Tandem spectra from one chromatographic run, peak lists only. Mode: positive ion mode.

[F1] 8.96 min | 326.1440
152.0602 35
153.0768 50
157.1138 33
196.0939 96
212.0851 44
213.1009 41
214.0978 46
215.0272 57
233.0402 34
240.0988 93
243.1015 48
261.1269 34
261.1438 72
262.1293 51
281.1505 36
291.1205 56
299.1690 65
308.1632 100

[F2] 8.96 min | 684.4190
152.1067 30
225.8927 5
227.1282 14
252.1982 100
253.2003 15
396.2436 6
397.2234 20
397.2430 5
415.2262 9
415.2433 11
496.3243 61
497.3236 11
497.3537 7
566.3318 8
666.4102 7
666.4351 8
667.4237 11
684.4266 12

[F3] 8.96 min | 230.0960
128.0650 30
129.0634 46
142.0708 37
142.0810 29
143.0830 100
143.0893 41
147.0704 31
154.0784 34
155.0862 46
156.0890 54
169.1024 63
170.1136 40
171.0796 57
176.0871 30
179.0812 78
185.0495 73
194.1088 94
212.1136 76

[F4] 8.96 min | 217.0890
91.0568 18
115.0583 12
119.0871 10
128.0626 15
129.0716 20
131.0890 15
133.0645 8
143.0856 4
147.0833 7
156.0919 5
157.0677 6
166.0773 5
173.0610 8
175.0776 100
176.0830 10
184.0937 13
199.1136 33
202.0820 13

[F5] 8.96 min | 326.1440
141.0735 50
143.0548 33
169.0648 60
170.0674 32
184.0901 37
214.1001 42
222.0927 82
224.1095 37
233.1072 32
240.0991 50
240.1062 100
243.1163 34
248.1085 33
262.1617 46
263.1379 32
281.1604 78
299.1654 75
308.1656 97

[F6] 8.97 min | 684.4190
152.1084 38
227.1300 40
252.1978 100
253.1982 28
270.2121 19
281.1761 16
326.2375 15
352.1746 13
387.1880 11
397.2170 19
415.2254 14
415.2391 18
496.3265 95
566.3246 18
611.3568 11
666.4329 14
667.4244 21
684.4164 20

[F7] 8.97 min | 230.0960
116.0615 26
128.0613 21
129.0662 28
142.0723 37
143.0818 100
154.0815 20
156.0886 38
158.1037 28
169.1002 23
171.0823 31
171.1166 41
175.0759 22
176.0823 51
179.0805 60
194.1032 40
194.1137 37
197.0995 19
212.1161 64

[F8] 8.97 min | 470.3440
71.0907 10
85.0836 5
85.1018 14
89.0610 100
90.0660 5
127.1432 9
131.0725 5
133.0854 40
133.0948 19
134.0947 4
156.1071 6
171.1779 24
177.1140 24
215.2057 4
221.1533 8
327.2040 5
334.1576 6
425.2853 6

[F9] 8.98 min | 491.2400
149.0984 2
215.1211 3
253.9099 4
276.2061 2
299.1058 2
312.1554 9
312.6693 6
319.7096 3
334.1668 100
334.6605 12
334.6727 29
335.1565 5
335.1714 8
337.1891 2
342.6567 3
343.1549 4
445.1503 2
473.2264 2

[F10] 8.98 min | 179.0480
56.9664 20
77.0393 50
79.0553 45
96.9627 23
103.0564 100
105.0707 59
105.0793 48
115.0553 25
133.0642 20
139.0509 22
152.0664 21
153.0755 24
154.0714 19
161.0604 87
161.0728 19
162.0680 15
165.0677 32
165.0797 15

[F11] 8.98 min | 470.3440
85.1009 16
85.1065 10
89.0610 100
127.1490 13
133.0865 89
171.1742 20
177.1086 12
177.1209 29
203.1889 12
207.1613 14
215.2050 10
306.2072 9
334.1743 12
334.2418 8
384.3405 10
389.1905 9
389.3371 10
429.2241 14

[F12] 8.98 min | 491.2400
117.0758 6
163.0432 7
207.1042 6
256.9779 8
263.1420 8
264.1850 10
289.1129 6
297.1842 14
297.1966 10
312.1600 18
334.1688 100
334.1809 36
334.6800 8
335.1647 21
346.6544 8
363.2140 10
369.0984 8
414.2710 8

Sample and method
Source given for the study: cover crops
Preparation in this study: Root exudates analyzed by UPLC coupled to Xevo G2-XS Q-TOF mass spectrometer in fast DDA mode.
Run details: material: root exudate
Data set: CoverCrop RootExudates LCMS/MS DDA
Repository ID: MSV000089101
